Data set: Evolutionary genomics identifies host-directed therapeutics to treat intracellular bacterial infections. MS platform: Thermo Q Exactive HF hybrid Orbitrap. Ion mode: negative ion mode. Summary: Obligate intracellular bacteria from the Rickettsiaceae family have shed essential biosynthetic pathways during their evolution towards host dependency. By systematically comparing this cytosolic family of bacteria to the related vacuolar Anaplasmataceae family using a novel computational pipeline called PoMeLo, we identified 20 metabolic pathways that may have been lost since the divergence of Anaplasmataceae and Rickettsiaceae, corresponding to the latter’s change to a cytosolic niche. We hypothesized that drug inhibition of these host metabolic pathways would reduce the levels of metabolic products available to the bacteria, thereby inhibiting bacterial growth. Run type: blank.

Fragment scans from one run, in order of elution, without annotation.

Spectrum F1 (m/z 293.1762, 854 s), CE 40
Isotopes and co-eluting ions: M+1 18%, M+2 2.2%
<mz>96.959 136.089 192.114 193.159 220.147 221.154 236.106 249.185 274.881 293.178</mz>
<intensity>159 284 338 682 394 999 824 279 274 606</intensity>

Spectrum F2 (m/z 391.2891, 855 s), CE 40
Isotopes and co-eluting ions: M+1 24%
<mz>59.013 144.971 268.833 301.800 336.168</mz>
<intensity>999 50 51 97 57</intensity>

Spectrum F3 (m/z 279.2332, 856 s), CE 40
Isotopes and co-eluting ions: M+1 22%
<mz>97.249 279.232</mz>
<intensity>62 999</intensity>

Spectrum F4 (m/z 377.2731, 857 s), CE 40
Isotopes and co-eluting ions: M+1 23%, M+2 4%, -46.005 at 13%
<mz>86.020 95.021 144.188 151.861 241.870 301.800</mz>
<intensity>648 757 733 602 694 999</intensity>

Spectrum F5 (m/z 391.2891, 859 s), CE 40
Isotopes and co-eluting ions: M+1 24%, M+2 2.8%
<mz>59.013 73.988 90.055 178.924 240.249 301.806</mz>
<intensity>999 58 56 75 63 134</intensity>

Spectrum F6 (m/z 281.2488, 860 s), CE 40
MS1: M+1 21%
<mz>224.068 281.249</mz>
<intensity>15 999</intensity>

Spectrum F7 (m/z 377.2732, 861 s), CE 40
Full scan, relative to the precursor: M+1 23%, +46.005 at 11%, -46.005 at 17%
<mz>57.947 62.920 141.069 327.175</mz>
<intensity>999 841 822 819</intensity>

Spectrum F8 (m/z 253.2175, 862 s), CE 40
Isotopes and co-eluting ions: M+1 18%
<mz>105.871 253.217</mz>
<intensity>17 999</intensity>

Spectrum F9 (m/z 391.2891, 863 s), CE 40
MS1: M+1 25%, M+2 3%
<mz>59.013 65.387 78.317 84.644 85.861 104.067 200.557 215.659 246.489 301.779</mz>
<intensity>999 49 54 51 50 67 45 53 55 82</intensity>

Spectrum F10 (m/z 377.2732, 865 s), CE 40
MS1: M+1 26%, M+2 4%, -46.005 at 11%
<mz>116.053 223.024 301.801 336.910</mz>
<intensity>636 675 999 770</intensity>

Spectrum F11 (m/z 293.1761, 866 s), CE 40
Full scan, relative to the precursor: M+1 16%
<mz>96.959 136.089 189.177 192.116 193.160 220.148 221.154 236.106 249.186 274.881 293.178</mz>
<intensity>325 368 118 252 922 535 999 697 334 261 759</intensity>

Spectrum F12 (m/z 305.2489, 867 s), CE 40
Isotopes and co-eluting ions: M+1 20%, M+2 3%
<mz>59.013 301.797 305.249</mz>
<intensity>85 84 999</intensity>

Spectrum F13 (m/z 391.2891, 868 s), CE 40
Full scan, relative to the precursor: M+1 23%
<mz>59.013 88.949 91.044 99.863 127.116 301.787 312.082 376.434</mz>
<intensity>999 59 61 66 55 153 62 66</intensity>

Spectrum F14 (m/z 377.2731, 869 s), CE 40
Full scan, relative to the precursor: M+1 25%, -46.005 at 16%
<mz>52.825 56.655 63.282 91.850 107.446 158.114 165.373 172.265 301.794</mz>
<intensity>374 397 387 463 385 418 378 419 999</intensity>

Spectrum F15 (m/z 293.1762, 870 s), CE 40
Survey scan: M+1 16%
<mz>58.029 85.027 88.012 96.959 136.088 156.084 192.115 193.159 220.146 221.155 236.105 249.186 274.881 293.178</mz>
<intensity>90 93 86 230 302 93 257 661 439 999 606 219 206 504</intensity>

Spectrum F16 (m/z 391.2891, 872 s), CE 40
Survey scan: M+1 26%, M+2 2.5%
<mz>59.013 78.065 263.252 301.775 301.810</mz>
<intensity>999 56 55 84 75</intensity>

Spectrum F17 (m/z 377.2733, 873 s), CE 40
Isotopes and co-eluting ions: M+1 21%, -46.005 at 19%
<mz>57.315 162.517 212.922 276.965 301.802</mz>
<intensity>685 739 739 647 999</intensity>

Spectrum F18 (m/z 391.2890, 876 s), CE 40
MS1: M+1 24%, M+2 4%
<mz>59.013 80.885 117.945 164.211 301.797 319.702</mz>
<intensity>999 46 45 50 97 51</intensity>

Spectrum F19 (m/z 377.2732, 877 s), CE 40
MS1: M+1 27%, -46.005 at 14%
<mz>116.079 120.070 301.798 318.247</mz>
<intensity>505 486 999 606</intensity>

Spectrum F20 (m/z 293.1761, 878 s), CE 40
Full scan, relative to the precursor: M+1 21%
<mz>96.959 105.026 136.089 153.922 192.116 193.159 217.747 220.146 221.154 236.105 249.186 274.880 293.177</mz>
<intensity>317 127 471 129 347 817 115 589 999 693 321 206 789</intensity>

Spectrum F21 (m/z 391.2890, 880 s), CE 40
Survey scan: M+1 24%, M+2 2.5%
<mz>59.013 204.115 301.777 331.267 343.728</mz>
<intensity>999 56 102 64 54</intensity>

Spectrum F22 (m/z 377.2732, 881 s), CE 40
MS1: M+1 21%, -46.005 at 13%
<mz>51.417 65.394 66.688 193.370 196.676 219.029 301.781</mz>
<intensity>588 551 579 614 584 586 999</intensity>

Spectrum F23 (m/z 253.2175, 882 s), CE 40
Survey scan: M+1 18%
<mz>162.864 253.217</mz>
<intensity>26 999</intensity>

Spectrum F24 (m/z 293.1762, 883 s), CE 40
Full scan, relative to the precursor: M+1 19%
<mz>63.966 86.058 96.959 136.089 192.116 193.159 220.147 221.154 236.105 249.187 269.145 274.881 293.176</mz>
<intensity>108 94 118 410 298 778 425 999 742 233 97 265 566</intensity>

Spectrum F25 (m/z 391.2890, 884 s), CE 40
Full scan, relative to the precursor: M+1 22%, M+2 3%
<mz>59.013 305.419</mz>
<intensity>999 51</intensity>

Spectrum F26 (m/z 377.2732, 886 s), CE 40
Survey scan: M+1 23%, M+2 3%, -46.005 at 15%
<mz>69.083 70.691 81.489 295.460</mz>
<intensity>825 999 843 856</intensity>

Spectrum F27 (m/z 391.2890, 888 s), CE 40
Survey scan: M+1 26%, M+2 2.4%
<mz>55.130 59.013 70.415 72.629 81.265 97.726 107.449 134.297 163.161 183.742 374.901</mz>
<intensity>46 999 55 55 54 54 54 51 56 49 52</intensity>

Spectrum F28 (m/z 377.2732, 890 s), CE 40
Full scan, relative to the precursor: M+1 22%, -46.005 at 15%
<mz>53.379 56.093 86.375 95.596 100.250 260.405 301.779</mz>
<intensity>513 507 469 426 492 473 999</intensity>

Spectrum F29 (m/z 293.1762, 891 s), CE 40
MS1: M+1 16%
<mz>96.959 134.967 136.089 153.161 192.116 193.159 194.935 220.145 221.155 236.105 249.186 279.887 293.178</mz>
<intensity>241 107 398 94 307 727 89 490 999 626 185 114 694</intensity>

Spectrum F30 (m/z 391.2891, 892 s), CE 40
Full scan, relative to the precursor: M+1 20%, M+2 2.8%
<mz>59.013 215.160 301.773 301.808 357.691 385.759</mz>
<intensity>999 43 59 86 58 63</intensity>

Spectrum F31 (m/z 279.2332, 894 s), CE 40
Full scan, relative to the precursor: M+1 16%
<mz>53.443 56.671 57.852 63.905 64.183 86.021 88.458 117.265 126.510 150.389 213.731 279.233</mz>
<intensity>52 53 56 56 58 66 55 55 58 62 68 999</intensity>

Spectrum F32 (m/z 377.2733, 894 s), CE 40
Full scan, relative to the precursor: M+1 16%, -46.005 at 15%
<mz>56.750 86.020 94.158 100.923 134.647 164.239 301.803</mz>
<intensity>407 571 460 525 503 491 999</intensity>

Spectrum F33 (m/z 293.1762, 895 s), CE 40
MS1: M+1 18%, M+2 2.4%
<mz>71.013 96.959 136.089 139.143 192.115 193.159 210.927 220.146 221.154 236.105 249.187 274.883 293.177</mz>
<intensity>103 211 310 134 214 779 104 556 999 754 361 289 560</intensity>

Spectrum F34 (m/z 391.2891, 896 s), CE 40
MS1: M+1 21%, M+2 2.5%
<mz>57.566 59.013 64.758 99.637 100.674 225.716 244.428 301.789</mz>
<intensity>55 999 71 70 63 61 70 112</intensity>

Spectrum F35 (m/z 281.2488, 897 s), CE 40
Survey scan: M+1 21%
<mz>104.988 281.248</mz>
<intensity>10 999</intensity>

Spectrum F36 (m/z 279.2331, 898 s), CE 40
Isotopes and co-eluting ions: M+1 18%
<mz>51.615 53.916 54.049 89.425 172.440 279.233</mz>
<intensity>63 67 62 70 72 999</intensity>

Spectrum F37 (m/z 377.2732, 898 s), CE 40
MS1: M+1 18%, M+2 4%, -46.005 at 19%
<mz>58.980 301.778 301.809 309.905 321.730</mz>
<intensity>589 999 779 917 719</intensity>
